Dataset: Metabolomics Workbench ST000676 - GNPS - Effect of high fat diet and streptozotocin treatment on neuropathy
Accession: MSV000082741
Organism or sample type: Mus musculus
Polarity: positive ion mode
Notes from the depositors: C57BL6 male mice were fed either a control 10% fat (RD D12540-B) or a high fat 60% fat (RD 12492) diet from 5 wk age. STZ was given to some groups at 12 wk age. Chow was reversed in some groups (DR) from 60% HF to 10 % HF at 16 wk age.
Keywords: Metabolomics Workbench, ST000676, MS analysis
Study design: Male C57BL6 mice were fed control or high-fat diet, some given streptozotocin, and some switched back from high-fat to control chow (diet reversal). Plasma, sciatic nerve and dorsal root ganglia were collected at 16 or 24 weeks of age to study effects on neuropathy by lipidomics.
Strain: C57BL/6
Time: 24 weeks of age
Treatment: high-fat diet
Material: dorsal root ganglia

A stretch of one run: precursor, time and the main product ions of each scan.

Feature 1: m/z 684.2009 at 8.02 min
147.066  159; 207.032  255; 221.084  547; 266.998  267; 281.050  364; 295.104  152; 341.018  1970; 355.069  1255; 400.986  235; 429.088  3071; 684.201  10000

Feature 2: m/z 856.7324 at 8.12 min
59.064  838; 184.073  3042; 264.269  1005; 600.609  1050; 618.616  4268; 636.627  765; 694.667  438; 780.669  10000; 798.681  3014; 838.702  986

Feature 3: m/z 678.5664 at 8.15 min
261.227  239; 262.255  195; 263.235  316; 379.285  753; 381.302  1808; 383.322  203; 405.299  617; 407.316  2600; 409.334  294; 573.483  2347; 574.606  233; 601.526  235; 602.581  365; 620.625  311; 660.630  579; 661.476  214; 661.546  509; 678.561  10000

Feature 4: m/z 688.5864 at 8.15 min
133.091  177; 175.146  232; 203.176  428; 269.225  396; 287.235  594; 295.238  282; 313.245  349; 313.282  310; 339.287  323; 341.303  1400; 361.282  738; 367.321  2311; 387.288  1569; 392.309  347; 483.384  193; 653.545  3394; 671.567  3354; 688.593  10000

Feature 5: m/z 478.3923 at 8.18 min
88.113  9584; 125.096  1043; 137.094  664; 167.994  620; 338.376  1436; 355.075  427; 424.501  571; 427.330  781; 427.831  2345; 461.289  487; 478.387  10000

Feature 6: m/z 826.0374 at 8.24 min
262.256  1227; 263.255  734; 627.623  854; 630.613  562; 632.638  451; 645.636  3325; 807.683  10000

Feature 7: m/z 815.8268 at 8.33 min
125.000  511; 184.073  8163; 264.268  859; 265.272  999; 266.275  506; 617.633  789; 633.635  995; 634.640  1164; 635.643  2532; 797.693  10000; 813.089  677

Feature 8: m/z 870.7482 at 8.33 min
59.064  910; 184.073  7116; 264.268  1154; 614.621  1128; 632.633  4344; 650.646  727; 794.685  10000; 812.696  2982; 867.923  950

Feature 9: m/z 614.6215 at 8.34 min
264.268  4163; 313.273  4873; 327.289  920; 341.304  5117; 579.534  10000; 597.542  625; 614.615  6621

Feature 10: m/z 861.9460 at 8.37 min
354.409  10000; 676.630  1293; 861.946  3384

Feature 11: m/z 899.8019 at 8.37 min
88.113  298; 264.269  371; 508.563  246; 509.544  201; 614.622  453; 632.631  1472; 650.636  387; 714.646  306; 794.679  3892; 812.698  2219; 839.687  596; 839.731  213; 841.736  181; 899.796  10000

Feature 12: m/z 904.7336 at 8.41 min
184.073  745; 845.681  1260; 846.685  10000; 904.732  3967

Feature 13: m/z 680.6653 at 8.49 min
263.238  472; 381.298  772; 383.315  4593; 407.315  6588; 409.330  771; 439.200  470; 495.263  2029; 551.326  2281; 575.501  7068; 607.386  3393; 663.451  10000

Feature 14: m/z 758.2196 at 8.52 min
147.065  191; 184.074  83; 207.035  184; 221.083  395; 267.000  100; 281.051  1743; 295.105  101; 326.968  158; 341.017  898; 355.067  688; 415.035  605; 429.088  911; 503.105  1469; 741.191  72; 758.220  10000

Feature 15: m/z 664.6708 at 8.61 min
59.064  578; 264.269  2136; 282.279  441; 341.301  758; 384.142  937; 439.203  1009; 440.205  2017; 495.267  3108; 496.269  6453; 551.326  2030; 552.327  8095; 606.612  1248; 607.397  748; 608.391  10000; 628.628  486; 629.533  843; 646.651  7361; 664.666  9968

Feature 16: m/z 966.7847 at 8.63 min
280.264  683; 282.277  4155; 308.293  3335; 561.507  394; 561.527  876; 587.541  1799; 688.628  3135; 700.549  485; 709.596  459; 833.633  467; 881.697  1970; 882.670  256; 892.673  773; 906.609  195; 906.640  575; 908.684  812; 931.718  197; 966.780  10000

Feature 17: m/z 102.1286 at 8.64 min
58.067  274; 60.048  5605; 60.084  2786; 74.099  329; 102.128  10000

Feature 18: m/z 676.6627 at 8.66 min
252.267  278; 264.268  1323; 282.276  145; 292.297  279; 412.413  137; 641.605  99; 646.643  504; 658.646  2443; 659.567  101; 659.605  308; 676.657  10000

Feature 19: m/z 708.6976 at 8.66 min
59.064  515; 354.408  243; 408.323  383; 495.254  230; 551.315  202; 551.342  324; 593.496  378; 603.503  212; 607.376  170; 607.395  437; 650.669  1118; 663.455  1126; 690.665  1081; 691.473  544; 691.487  554; 691.515  359; 691.659  431; 708.690  10000

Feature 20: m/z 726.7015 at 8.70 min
59.064  1157; 88.111  625; 303.290  745; 308.294  2439; 335.127  609; 337.268  1179; 339.287  2545; 339.305  1007; 354.405  761; 388.265  1900; 453.364  1012; 585.516  1093; 628.533  477; 685.445  6712; 691.629  500; 708.552  1645; 709.678  507; 726.707  10000

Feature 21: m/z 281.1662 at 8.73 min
149.023  5435; 150.026  7959; 151.029  10000; 206.088  703; 207.090  1531; 281.165  2737

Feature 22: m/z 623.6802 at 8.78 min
88.114  1809; 536.575  10000; 623.678  5308

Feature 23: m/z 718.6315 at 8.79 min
184.073  1368; 282.282  2876; 339.290  2644; 341.302  2246; 341.327  614; 343.288  392; 389.304  667; 417.334  2908; 439.483  857; 577.516  3252; 577.541  561; 603.531  5278; 609.552  522; 683.587  1790; 683.609  1153; 701.605  3594; 701.640  800; 718.628  10000

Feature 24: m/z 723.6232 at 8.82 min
59.064  703; 495.265  864; 551.332  1318; 580.366  906; 607.370  658; 607.396  1619; 608.559  688; 663.460  4624; 664.453  688; 705.708  838; 706.498  10000

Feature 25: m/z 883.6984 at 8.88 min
184.073  907; 711.624  652; 835.615  1051; 872.709  10000; 873.723  468; 883.700  3796

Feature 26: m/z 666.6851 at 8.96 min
59.066  666; 264.269  358; 311.294  437; 452.513  546; 453.516  498; 497.278  439; 498.286  368; 551.496  699; 554.334  367; 578.624  540; 579.634  3206; 608.638  401; 610.415  328; 631.517  345; 648.622  613; 648.646  724; 649.563  561; 666.684  10000

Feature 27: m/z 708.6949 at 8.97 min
59.064  907; 263.239  376; 407.315  5354; 409.331  4120; 411.346  4117; 435.348  848; 575.506  1062; 603.533  8172; 708.693  10000

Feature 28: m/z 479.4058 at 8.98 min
88.113  10000; 89.116  2676

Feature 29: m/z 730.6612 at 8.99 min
339.289  1549; 392.295  778; 452.519  10000; 589.557  475

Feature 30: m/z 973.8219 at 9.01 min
184.072  530; 872.711  10000; 873.717  490; 973.811  4636

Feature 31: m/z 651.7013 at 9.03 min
102.130  833; 264.268  2490; 265.273  1630; 550.588  3081; 564.604  872; 615.621  674; 633.631  10000; 651.710  1512

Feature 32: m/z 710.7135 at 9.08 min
59.063  392; 88.114  481; 411.352  286; 411.370  207; 412.456  302; 437.353  353; 437.370  342; 439.377  950; 465.387  883; 465.409  310; 493.423  1320; 521.454  1498; 549.486  340; 577.510  409; 623.648  228; 652.653  274; 675.605  656; 710.714  10000

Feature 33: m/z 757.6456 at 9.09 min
59.063  355; 146.978  61; 184.074  109; 367.244  119; 478.535  579; 479.535  1114; 574.471  56; 577.570  118; 603.538  57; 623.499  113; 659.609  80; 698.486  262; 698.510  72; 699.589  82; 699.615  86; 739.624  252; 739.651  194; 757.647  10000

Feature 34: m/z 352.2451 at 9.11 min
74.098  10000; 352.250  5799

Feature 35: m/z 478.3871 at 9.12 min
88.113  10000; 478.389  7761

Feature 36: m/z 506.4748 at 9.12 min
59.065  688; 88.113  605; 116.145  668; 282.308  810; 284.339  929; 300.333  2522; 321.210  1975; 322.351  742; 412.451  10000; 453.229  586; 455.838  588; 506.480  4747

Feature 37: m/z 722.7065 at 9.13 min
59.064  1311; 247.204  527; 291.230  660; 398.284  515; 421.330  6635; 423.346  5845; 425.363  3989; 449.366  765; 603.535  10000; 607.560  2160; 635.636  1003; 635.669  715; 663.437  963; 663.469  1129; 704.678  684; 705.488  1448; 720.408  623; 722.707  6514

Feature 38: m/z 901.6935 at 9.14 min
184.073  1758; 185.075  515; 439.407  489; 704.640  611; 716.655  2148; 725.640  615; 814.672  1010; 835.613  1509; 843.678  497; 844.697  531; 849.619  723; 849.651  533; 894.689  10000; 895.682  410; 898.856  616

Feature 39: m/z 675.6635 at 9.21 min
360.351  3730; 638.586  431; 640.627  10000; 641.687  557; 642.087  676; 642.290  928; 642.666  1847; 658.638  792; 675.664  1002

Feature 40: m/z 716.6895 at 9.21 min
59.064  2045; 339.293  101; 360.357  121; 575.523  113; 601.519  115; 640.631  381; 699.600  525; 699.634  107; 716.691  10000

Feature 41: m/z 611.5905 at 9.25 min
285.254  511; 313.275  6856; 341.312  479; 499.247  1525; 555.300  2038; 576.504  830; 579.602  833; 593.590  10000; 608.657  640; 608.684  724

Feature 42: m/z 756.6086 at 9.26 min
337.241  1428; 397.288  187; 478.535  374; 696.587  2441; 697.471  162; 739.665  198; 756.601  10000

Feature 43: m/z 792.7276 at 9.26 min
184.073  260; 264.268  239; 466.534  409; 605.537  227; 605.575  160; 606.563  308; 607.561  2350; 612.604  178; 651.535  994; 691.654  256; 696.590  243; 732.534  117; 732.573  234; 734.569  702; 756.622  337; 775.568  221; 792.735  10000

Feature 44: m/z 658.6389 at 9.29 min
360.353  1057; 640.628  7681; 658.647  10000

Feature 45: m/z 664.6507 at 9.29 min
439.204  437; 440.211  401; 495.264  776; 495.289  150; 496.267  2074; 551.329  586; 552.329  2483; 606.654  161; 607.389  396; 608.395  3530; 629.539  330; 646.611  166; 646.626  156; 646.656  293; 647.665  164; 664.647  10000

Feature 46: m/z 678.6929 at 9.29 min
264.268  794; 361.358  551; 362.356  572; 591.627  991; 641.635  533; 642.642  1035; 643.638  10000; 660.664  3049

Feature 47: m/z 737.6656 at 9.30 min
102.128  2724; 435.354  1625; 436.348  1995; 437.364  2601; 438.368  3497; 439.381  1451; 440.383  2780; 463.386  1550; 464.378  4161; 465.397  1995; 466.397  2227; 549.487  3513; 550.490  10000; 578.521  1752; 604.537  5829; 632.569  1465; 636.660  2100; 702.575  3661

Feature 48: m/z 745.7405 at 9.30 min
354.410  2235; 355.411  1835; 466.532  5381; 467.538  10000; 604.537  2815; 630.551  434

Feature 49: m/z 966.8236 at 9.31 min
264.268  740; 530.524  555; 548.539  1948; 908.700  500; 948.815  10000; 966.820  9102

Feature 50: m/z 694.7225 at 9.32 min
579.534  10000; 694.720  5342

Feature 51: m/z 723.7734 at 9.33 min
88.113  1377; 338.278  471; 339.290  1917; 340.291  1552; 423.384  1654; 424.388  1967; 426.407  543; 495.268  648; 551.329  1010; 607.386  1221; 636.676  400; 663.459  5122; 688.630  10000; 706.507  401; 706.651  823; 723.764  5366

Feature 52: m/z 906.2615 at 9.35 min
184.074  72; 207.029  142; 221.084  262; 267.000  79; 281.053  365; 341.022  494; 355.071  1067; 415.027  91; 429.089  1344; 503.107  155; 577.112  91; 717.675  139; 871.747  82; 889.225  190; 894.708  96; 900.736  352; 903.320  69; 906.255  10000

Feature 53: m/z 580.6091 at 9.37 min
301.141  9676; 302.143  10000; 534.593  2035

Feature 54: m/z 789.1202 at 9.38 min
184.073  9865; 484.663  5590; 485.667  2214; 489.400  4617; 491.407  10000; 493.439  1701; 515.410  1961; 517.435  4466; 547.475  2786; 573.487  6568; 599.504  4188; 601.509  3109; 601.541  1421; 603.541  2838; 604.545  2650; 612.883  2705; 771.652  3727; 789.118  5684

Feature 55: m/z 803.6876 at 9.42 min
184.070  460; 413.265  10000

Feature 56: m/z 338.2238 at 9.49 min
59.063  8287; 60.067  1314; 60.085  2665; 95.088  572; 121.105  717; 149.027  1114; 198.194  551; 237.222  803; 255.160  625; 256.265  835; 279.154  653; 321.250  701; 321.298  1169; 321.324  1052; 338.228  10000

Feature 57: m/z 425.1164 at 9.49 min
88.112  932; 300.324  10000; 301.312  2874; 301.326  5049; 301.338  2217; 338.385  1218; 365.004  1898

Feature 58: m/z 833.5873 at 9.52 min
184.074  837; 480.546  757; 480.560  361; 481.551  753; 482.549  307; 648.590  874; 648.629  469; 650.511  267; 650.572  554; 692.623  357; 774.572  453; 774.608  291; 815.770  321; 833.577  10000

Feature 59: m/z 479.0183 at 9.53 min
88.113  10000; 89.116  1954

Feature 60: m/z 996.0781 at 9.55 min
264.267  595; 480.551  4285; 577.573  590; 977.856  10000; 996.068  4062

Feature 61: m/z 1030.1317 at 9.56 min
480.549  10000; 1012.863  513; 1012.900  405; 1030.139  2343

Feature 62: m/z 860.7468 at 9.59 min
88.113  554; 184.073  906; 573.486  402; 575.500  995; 601.519  10000; 603.533  768; 675.623  7672; 843.699  431

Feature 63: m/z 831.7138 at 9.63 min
59.062  614; 184.071  185; 339.289  109; 394.403  121; 440.482  372; 441.488  345; 480.550  205; 651.646  82; 669.638  83; 689.642  136; 690.645  1461; 716.643  115; 729.626  106; 730.625  242; 730.656  90; 796.628  91; 813.675  82; 831.713  10000

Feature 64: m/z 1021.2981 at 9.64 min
239.235  786; 252.264  527; 264.270  2126; 402.308  547; 558.556  877; 574.558  654; 576.565  1732; 577.581  668; 594.593  578; 602.579  1937; 603.587  2315; 604.590  554; 620.592  587; 1002.866  5858; 1003.872  10000; 1021.299  514

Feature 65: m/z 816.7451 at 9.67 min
184.073  648; 261.222  543; 263.236  449; 337.272  577; 517.424  3930; 519.441  10000; 521.456  4546; 543.441  1418; 545.456  6555; 547.472  3082; 571.472  4634; 573.488  5064; 575.505  1841; 599.502  5555; 601.521  5070; 781.666  920; 799.682  4896

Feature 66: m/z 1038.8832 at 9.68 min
264.269  430; 577.518  610; 602.586  1460; 620.594  1715; 638.605  488; 1020.879  10000; 1038.876  8354

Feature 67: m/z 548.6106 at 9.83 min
83.091  152; 95.085  230; 237.219  234; 238.217  141; 242.281  189; 264.264  395; 270.318  416; 282.310  294; 298.344  686; 326.380  426; 471.220  132; 488.231  134; 489.256  151; 506.560  256; 520.597  156; 530.543  157; 531.342  140; 548.608  10000

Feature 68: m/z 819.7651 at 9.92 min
519.441  2850; 520.445  4440; 521.457  3986; 522.461  7495; 523.473  1997; 524.477  4015; 545.456  4546; 546.462  8724; 547.473  4920; 548.477  9735; 550.492  2547; 573.489  4239; 574.492  9263; 575.503  4182; 576.507  10000; 602.522  2446; 604.540  3138; 802.701  3724

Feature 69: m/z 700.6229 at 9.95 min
143.015  1389; 413.308  2686; 683.599  10000; 700.621  5122

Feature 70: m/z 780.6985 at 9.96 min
389.307  279; 481.425  641; 493.423  255; 495.441  304; 507.442  1648; 508.572  383; 509.459  1481; 509.598  260; 521.455  1185; 523.474  776; 535.471  1396; 537.484  914; 549.485  273; 551.498  330; 563.504  305; 577.540  266; 745.640  359; 780.707  10000

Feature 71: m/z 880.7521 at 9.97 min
135.117  473; 149.133  663; 163.147  418; 177.164  456; 197.081  10000; 203.179  404; 231.101  430; 237.112  956; 263.128  534; 667.617  487; 713.552  404; 781.608  406; 845.679  1108; 863.690  9550

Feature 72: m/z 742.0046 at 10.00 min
577.846  2703; 659.929  1017; 742.007  10000

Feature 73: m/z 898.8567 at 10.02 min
508.582  4310; 597.488  927; 598.492  2942; 599.499  5997; 600.506  9116; 601.510  9562; 602.523  3020; 603.526  3342; 863.742  1156; 881.750  10000; 895.897  453

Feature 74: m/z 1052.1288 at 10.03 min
264.269  575; 508.581  1952; 632.630  496; 633.634  686; 1033.919  10000; 1052.129  2183
